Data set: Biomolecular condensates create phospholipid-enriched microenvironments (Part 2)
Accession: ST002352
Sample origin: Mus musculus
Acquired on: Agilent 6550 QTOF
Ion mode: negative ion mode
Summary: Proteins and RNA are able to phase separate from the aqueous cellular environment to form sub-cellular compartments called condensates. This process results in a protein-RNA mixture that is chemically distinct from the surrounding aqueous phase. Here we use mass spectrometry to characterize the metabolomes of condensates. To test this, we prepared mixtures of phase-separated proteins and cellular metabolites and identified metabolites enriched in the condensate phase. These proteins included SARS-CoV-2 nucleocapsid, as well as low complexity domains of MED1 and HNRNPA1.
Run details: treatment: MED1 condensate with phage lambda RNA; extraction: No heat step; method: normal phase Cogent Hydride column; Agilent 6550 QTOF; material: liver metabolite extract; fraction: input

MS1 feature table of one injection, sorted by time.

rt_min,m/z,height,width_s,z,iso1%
9.76,659.080,2.1e4,10,-,-
9.79,366.044,4.4e4,8,-,-
9.79,205.036,3.0e4,6,-,-
9.81,288.066,3.0e4,7,-,-
9.82,651.114,4.5e4,10,-,-
9.82,635.142,3.7e4,10,-,-
9.82,302.998,1.6e4,5,-,-
9.84,328.058,2.4e4,8,-,-
9.84,118.993,1.9e4,8,-,-
9.86,322.035,2.1e4,4,-,-
9.86,160.025,1.9e4,7,-,-
9.86,156.003,1.7e4,5,-,-
9.86,264.074,1.6e4,4,-,-
9.87,294.993,3.4e4,6,-,-
9.87,293.892,3.2e4,7,-,-
9.87,173.005,3.0e4,7,-,-
9.87,336.050,2.7e4,6,-,-
9.87,294.890,2.6e4,5,-,-
9.87,311.902,2.2e4,4,-,-
9.87,130.993,2.0e4,5,-,-
9.87,353.998,1.9e4,6,-,-
9.87,361.001,1.9e4,4,-,-
9.87,340.044,1.8e4,4,-,-
9.87,247.940,1.7e4,4,-,-
9.87,171.074,1.6e4,5,-,-
9.89,195.906,1.8e4,4,-,-
9.91,169.018,4.0e4,117,-,-
9.91,203.068,3.9e4,9,-,-
9.91,176.935,3.3e4,11,-,-
9.91,175.938,2.5e4,5,-,-
9.92,636.121,2.8e4,6,-,-
9.94,252.915,4.0e4,12,-,-
9.94,102.056,3.2e4,6,-,-
9.94,313.065,2.9e4,8,-,-
9.96,289.277,4.4e4,9,-,-
9.96,329.039,4.3e4,10,-,-
9.97,123.044,3.5e4,9,-,-
9.97,605.156,3.4e4,4,-,-
9.99,357.089,3.9e4,8,-,-
10.01,104.035,2.6e4,4,-,-
10.02,604.175,3.5e4,9,-,-
10.06,638.109,3.1e4,8,-,-
10.07,272.089,3.1e4,9,-,-
10.07,144.547,2.5e4,8,-,-
10.09,603.188,4.2e4,7,-,-
10.09,202.120,3.1e4,8,-,-
10.15,288.122,4.3e4,5,-,-
10.15,634.128,4.0e4,5,-,-
10.15,314.996,3.6e4,4,-,-
10.15,203.067,2.8e4,4,-,-
10.15,184.028,2.7e4,4,-,-
10.15,154.949,2.2e4,4,-,-
10.19,234.923,2.3e4,4,-,-
10.21,171.500,4.0e4,4,-,-
10.21,252.915,2.5e4,5,-,-
10.22,176.942,4.0e4,4,-,-
10.22,418.965,3.1e4,4,-,-
10.26,433.012,4.3e4,5,-,-
10.26,329.038,2.5e4,4,-,-
10.29,639.093,3.8e4,5,-,-
10.45,203.104,3.4e4,17,-,-
10.52,497.156,3.8e4,6,-,-
10.60,60.017,2.9e4,7,-,-
10.62,335.047,3.9e4,6,-,-
10.62,145.540,3.1e4,7,-,-
10.63,238.892,3.6e4,27,-,-
10.85,951.159,3.5e4,6,-,-
11.02,203.104,4.4e4,33,-,-
11.05,145.540,3.5e4,8,-,-
11.05,159.114,3.4e4,14,-,-
11.13,238.892,3.8e4,9,-,-
11.18,445.033,3.8e4,8,-,-
11.20,289.035,3.5e4,4,-,-
11.36,477.076,3.3e4,4,-,-
11.41,262.069,4.3e4,27,-,-
11.43,145.540,3.0e4,19,-,-
11.45,141.067,3.6e4,5,-,-
11.48,130.944,4.0e4,30,-,-
11.60,335.047,3.5e4,19,-,-
11.68,158.994,3.8e4,37,-,-
11.71,175.073,4.3e4,5,-,-
11.71,299.912,2.7e4,5,-,-
11.71,144.991,2.4e4,37,-,-
11.73,141.017,3.9e4,8,-,-
11.74,192.962,3.8e4,32,-,-
11.74,292.943,3.1e4,11,-,-
11.74,99.972,2.2e4,15,-,-
11.74,919.228,2.1e4,5,-,-
11.76,224.948,2.6e4,28,-,-
11.81,404.847,2.4e4,10,-,-
11.81,406.842,2.0e4,5,-,-
11.81,466.808,1.7e4,4,-,-
11.83,263.910,2.0e4,11,-,-
11.83,522.783,1.8e4,9,-,-
11.83,158.937,1.7e4,13,-,-
11.84,102.975,3.4e4,14,-,-
11.86,321.881,4.2e4,19,-,-
11.86,562.799,3.1e4,17,1,55
11.86,724.740,1.9e4,9,-,-
11.86,366.884,1.7e4,11,-,-
11.86,722.744,1.3e4,6,-,-
11.88,380.848,4.2e4,21,-,-
11.88,442.810,3.5e4,15,-,-
11.88,424.855,3.4e4,20,-,-
11.88,426.851,2.2e4,13,-,-
11.88,440.814,2.0e4,16,-,-
11.88,246.946,1.8e4,16,-,-
11.88,592.966,1.5e4,11,-,-
11.91,260.914,4.4e4,24,-,-
11.91,642.772,1.9e4,15,-,-
11.91,518.791,1.6e4,9,-,-
11.91,644.768,1.6e4,10,-,-
11.93,298.879,2.7e4,18,-,-
11.93,422.860,1.9e4,15,-,-
11.93,640.776,1.5e4,9,-,-
11.94,241.908,2.9e4,23,-,-
11.94,622.766,2.0e4,13,-,-
11.94,346.878,1.9e4,13,-,-
11.94,624.762,1.8e4,14,-,-
11.96,378.852,3.6e4,27,-,-
11.96,913.212,3.5e4,46,-,-
11.96,94.981,1.5e4,6,-,-
11.97,376.856,2.9e4,26,-,-
11.97,275.125,2.1e4,4,-,-
11.97,316.889,1.5e4,7,-,-
12.03,482.826,4.5e4,27,1,38
12.04,480.831,3.7e4,25,1,51
12.04,344.882,3.1e4,29,-,-
12.06,282.919,3.5e4,35,-,-
12.06,154.063,3.4e4,7,-,-
12.06,283.918,2.3e4,25,-,-
12.09,285.915,2.6e4,23,-,-
12.11,342.886,4.1e4,33,-,-
12.31,144.975,4.0e4,69,-,-
12.32,142.980,2.9e4,69,-,-
12.32,162.984,2.4e4,36,-,-
12.39,130.944,3.4e4,77,-,-
12.42,222.952,2.5e4,20,-,-
12.44,415.063,3.9e4,80,-,-
12.93,370.063,3.0e4,93,-,-
13.25,352.053,3.9e4,184,-,-
13.43,289.497,3.2e4,11,-,-
13.53,123.043,2.6e4,10,-,-
14.09,342.998,2.6e4,4,-,-
14.27,123.044,2.9e4,36,-,-
14.36,194.906,3.6e4,282,-,-
15.02,123.044,2.8e4,40,-,-
15.30,316.117,4.5e4,9,-,-
15.93,288.951,3.0e4,228,-,-
16.23,292.892,2.5e4,11,-,-
16.36,595.019,3.0e4,133,-,-
16.54,289.508,3.5e4,13,-,-
16.54,123.044,3.1e4,72,-,-
16.97,607.132,4.1e4,331,-,-
17.00,595.019,2.7e4,36,-,-
18.06,288.951,2.4e4,12,-,-
18.26,337.899,2.4e4,6,-,-
18.44,588.854,2.7e4,28,-,-
18.48,289.500,3.2e4,12,-,-
18.56,310.902,2.6e4,16,-,-
18.99,289.564,2.6e4,6,-,-
19.07,123.012,3.2e4,419,-,-
19.14,76.970,3.3e4,512,-,-
19.19,289.517,2.9e4,10,-,-
19.19,357.029,2.9e4,42,-,-
19.60,145.540,3.1e4,102,-,-
19.75,173.958,2.6e4,18,-,-
19.78,198.955,2.6e4,18,-,-
20.15,173.958,2.5e4,18,-,-
20.30,491.045,3.3e4,162,-,-
20.51,194.906,2.4e4,21,-,-
20.76,156.003,2.3e4,14,-,-
20.79,145.540,2.5e4,32,-,-
21.47,42.999,2.7e4,22,-,-
21.47,145.540,2.4e4,6,-,-
21.54,561.861,2.2e4,9,-,-
21.85,194.906,2.9e4,140,-,-
22.46,289.951,1.9e4,121,-,-
22.74,383.904,2.4e4,103,-,-
22.74,569.849,1.6e4,78,-,-
22.76,418.378,1.2e4,50,-,-
22.78,479.872,1.8e4,68,-,-
22.79,384.902,1.3e4,72,-,-
22.79,304.963,1.3e4,81,-,-
22.79,502.373,1.2e4,57,-,-
22.81,294.890,2.7e4,125,-,-
22.81,353.910,2.2e4,100,-,-
22.81,375.904,2.0e4,87,-,-
22.81,751.802,1.2e4,65,-,-
22.83,174.956,4.0e4,249,-,-
22.83,648.823,3.5e4,125,-,-
22.83,156.003,2.6e4,268,-,-
22.83,318.889,2.2e4,101,-,-
22.83,409.937,2.1e4,102,-,-
22.83,456.888,2.0e4,92,-,-
22.83,501.879,1.9e4,72,-,-
22.83,668.830,1.5e4,59,-,-
22.83,656.837,1.3e4,62,-,-
22.83,366.890,1.2e4,63,-,-
22.83,448.891,1.2e4,26,-,-
